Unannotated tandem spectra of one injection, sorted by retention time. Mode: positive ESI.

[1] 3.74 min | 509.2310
509.2316:100 86.0595:22 120.0478:19 252.1253:17 407.8707:17 396.1994:15 169.1095:14 125.0191:14 203.1172:13 116.0374:12

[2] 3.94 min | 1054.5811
1054.5831:100 518.2893:60 923.4915:44 760.4129:42 761.4297:32 419.2163:28 631.3842:28 295.1486:28 204.0654:27 922.0215:27

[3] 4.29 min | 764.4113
486.2419:100 599.3279:59 300.1574:51 465.2440:50 600.3308:45 184.0600:36 764.4094:27 301.1539:24 466.2419:24 272.1567:23

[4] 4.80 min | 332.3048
270.2627:100 104.9999:60 149.0336:46 332.3018:38 270.3003:23 105.0376:14 106.0530:13 273.1722:13 114.0391:13 98.9482:12

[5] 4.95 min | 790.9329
358.1613:100 437.1876:75 605.5433:56 184.0491:49 606.5549:40 438.1832:35 259.0840:32 359.1674:28 341.1354:26 372.1732:25

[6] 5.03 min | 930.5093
516.2963:100 517.3049:22 457.2245:14 518.3058:5 120.0512:5 458.2287:4 375.2083:4 513.3264:3 110.0378:3 136.0480:3

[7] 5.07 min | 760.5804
184.0493:100 185.0527:19 437.1805:12 497.1875:10 124.9722:8 229.1087:7 86.0586:7 186.0566:6 760.5871:6 361.1901:5

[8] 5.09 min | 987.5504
358.1617:100 359.1669:19 454.2250:14 261.1064:14 355.6577:12 584.3373:10 357.9897:9 468.3141:9 361.2566:9 516.2899:9

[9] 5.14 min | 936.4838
337.2605:100 338.2656:34 522.2512:32 523.2572:14 350.2477:10 504.2592:9 520.3273:9 524.2845:8 260.0358:8 687.3822:8

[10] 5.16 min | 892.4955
337.2625:100 338.2648:26 478.2861:21 479.2866:10 339.2692:7 345.1436:3 298.7703:2 155.0425:2 241.0879:2 216.0453:2

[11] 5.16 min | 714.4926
282.2648:100 283.2672:19 300.2758:15 252.2508:8 301.2754:4 284.2760:3 184.0500:3 119.0539:3 264.2549:3 211.1838:2

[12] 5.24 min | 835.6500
520.3350:100 184.0506:53 521.3392:36 104.0723:19 522.3377:9 542.3213:4 184.0777:4 543.3209:4 86.0588:3 502.3209:3

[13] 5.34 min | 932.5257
518.3151:100 519.3198:32 459.2399:13 339.2784:7 520.3201:7 496.3271:4 313.2592:4 184.0502:3 286.9720:3 520.3865:3

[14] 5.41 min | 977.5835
496.3339:100 454.2862:33 497.3354:27 184.0514:19 313.2611:16 436.2733:10 339.2766:9 455.2883:7 456.2979:6 524.2911:5

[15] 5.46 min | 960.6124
339.2772:100 480.3011:38 340.2810:15 481.3049:8 522.3531:8 341.2859:5 184.0511:5 544.3264:4 497.3341:3 438.2827:3

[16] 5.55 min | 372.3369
270.2639:100 129.0598:66 271.2674:27 356.2544:16 130.0721:13 131.0144:13 283.2392:13 132.1137:12 311.2822:12 121.0557:12

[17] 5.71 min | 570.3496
511.2724:100 184.0482:51 104.0744:21 365.2958:19 135.0483:16 124.9701:16 98.9529:15 425.2274:14 176.9682:14 243.2816:14

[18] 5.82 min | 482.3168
341.2917:100 342.2957:25 89.0216:19 123.0854:18 249.2311:16 343.2973:16 286.2784:15 480.5512:14 95.0516:13 184.0504:12

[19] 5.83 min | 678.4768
184.0500:100 133.0564:75 247.1896:37 177.0868:35 335.2413:34 193.0977:29 291.2153:27 89.0221:26 495.2676:21 235.1167:20

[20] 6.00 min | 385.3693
324.3138:100 325.3192:31 366.3507:16 109.0741:15 96.0546:14 285.2466:12 210.9492:12 326.3238:12 324.3746:11 178.8324:10

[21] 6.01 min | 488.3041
445.2634:100 176.9692:50 145.9723:23 446.2658:19 365.2900:15 194.9794:12 427.2381:11 226.2330:10 120.9347:10 107.0505:10

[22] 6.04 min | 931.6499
466.3219:100 467.3259:18 448.3094:11 312.3134:9 742.5448:6 468.3312:6 449.3091:5 154.9845:5 743.5638:5 450.3166:4

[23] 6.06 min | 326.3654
326.3663:100 186.1981:53 83.0482:19 186.1648:17 91.0198:17 119.0534:14 109.0680:12 311.2411:12 98.9490:12 111.0121:12

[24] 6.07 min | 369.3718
324.3157:100 369.3768:27 210.0379:17 133.0685:14 79.0127:13 198.9507:13 86.0558:13 134.9537:13 91.0976:12 323.6520:11

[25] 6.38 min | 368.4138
368.4136:100 324.3166:14 333.2718:10 147.0870:9 214.1494:9 101.0210:9 116.9431:8 298.7945:8 361.6668:8 165.1409:8

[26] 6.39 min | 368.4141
368.4141:100 121.0688:18 324.3127:13 121.0492:11 161.1260:10 66.9702:10 215.1602:10 364.9141:9 133.0708:9 148.0949:9

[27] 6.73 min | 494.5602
494.5598:100 492.5484:4 242.2724:3 270.2988:3 307.0991:2 184.0493:2 363.1661:2 177.0768:2 137.1314:2 271.3021:1

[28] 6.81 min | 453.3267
187.0141:100 205.0229:28 188.0150:26 171.8587:16 73.9142:14 110.0713:14 228.2133:14 228.2492:14 112.0790:14 266.1208:13

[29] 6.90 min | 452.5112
452.5113:100 187.0117:9 121.0339:7 102.0550:7 346.1176:7 200.1902:7 97.0317:6 437.3904:6 270.3029:6 307.3010:6

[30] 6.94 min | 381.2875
242.2672:100 109.0659:82 212.2124:58 355.1969:54 335.1835:50 184.1871:44 158.1584:42 149.0449:41 326.2968:39 283.1387:37

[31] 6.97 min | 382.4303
382.4330:100 130.1263:17 242.2662:16 186.1963:10 172.1120:9 109.0724:9 134.0270:9 158.1635:9 351.1478:9 201.1051:8

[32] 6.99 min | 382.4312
382.4320:100 242.2642:12 324.3205:10 364.9603:8 241.1750:8 270.3027:8 158.1769:7 137.0641:7 355.4299:7 213.0949:7

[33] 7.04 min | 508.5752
508.5740:100 270.2980:10 116.0161:10 111.0813:10 505.5111:9 109.0328:9 506.4010:9 256.2885:9 304.9150:9 355.1597:9

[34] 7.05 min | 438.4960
438.4973:100 253.0975:10 129.0487:9 172.0648:9 214.2269:9 284.2809:9 396.7906:9 151.0837:9 366.2449:8 419.1338:8

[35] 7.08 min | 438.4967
438.4956:100 242.2671:7 214.2427:6 186.1962:5 125.0414:5 214.2630:5 156.1149:5 270.3015:5 251.1024:4 401.1424:4

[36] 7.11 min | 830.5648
184.0493:100 166.0735:18 185.0515:16 177.0687:14 648.5035:13 772.6106:13 772.4919:12 168.0870:12 167.1021:11 652.5942:11

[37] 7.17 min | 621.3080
509.1797:100 223.0320:86 453.1138:46 279.1000:41 271.1899:34 335.1651:20 510.1858:20 297.1100:17 454.1163:15 621.3011:13

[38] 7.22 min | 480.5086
480.5070:100 256.2469:12 228.2107:6 284.2826:6 478.5382:6 311.2905:5 111.0835:5 312.3091:4 340.3473:4 83.0495:4

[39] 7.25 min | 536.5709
536.5727:100 495.2922:40 496.2975:22 282.2607:22 299.0497:17 497.3119:13 300.0493:12 284.3145:11 492.5487:10 265.2540:9

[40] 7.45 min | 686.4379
686.4344:100 184.0516:30 609.3941:12 554.3276:7 618.4766:7 429.0757:7 78.0610:6 658.9144:6 684.1127:6 97.0689:6

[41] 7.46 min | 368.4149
368.4155:100 280.2827:6 91.0207:5 325.3190:4 234.1684:4 206.1148:4 345.9920:4 216.7966:4 240.2279:4 188.8275:4

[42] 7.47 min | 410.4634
410.4659:100 109.0653:10 214.2369:10 302.0786:9 307.3082:9 185.0571:9 213.1441:9 393.0413:9 85.0607:8 186.9689:7

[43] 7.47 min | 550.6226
550.6236:100 376.3852:22 394.3954:13 377.3906:12 165.0669:9 394.3470:9 351.1809:9 270.0695:9 227.0016:9 396.4104:9

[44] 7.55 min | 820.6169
184.0500:100 754.5391:16 146.9535:13 185.0580:8 759.5307:7 760.5788:6 695.4644:6 755.5369:5 572.4565:5 818.6039:5

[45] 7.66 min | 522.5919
522.5901:100 184.0504:10 86.0577:10 339.2796:7 368.3782:5 249.1685:5 104.0718:5 120.0514:5 139.0896:4 392.9347:4

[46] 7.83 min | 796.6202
184.0497:100 185.0533:14 100.0042:14 504.3359:13 264.2495:13 339.2760:13 476.3015:12 465.3423:12 457.9487:11 794.5977:11

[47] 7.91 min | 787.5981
184.0497:100 605.5510:17 86.0540:14 371.2186:10 212.0771:10 262.1015:9 120.0558:9 407.2170:9 146.9598:9 186.0862:9

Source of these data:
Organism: Homo sapiens
Instrument: maXis
Study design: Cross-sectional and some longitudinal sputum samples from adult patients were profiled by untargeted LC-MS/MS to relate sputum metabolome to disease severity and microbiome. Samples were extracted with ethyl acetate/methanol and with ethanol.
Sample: material: sputum; method: C18 reversed-phase, positive ESI, maXis qTOF
Dataset: Cross Sectional CF Sputum Samples
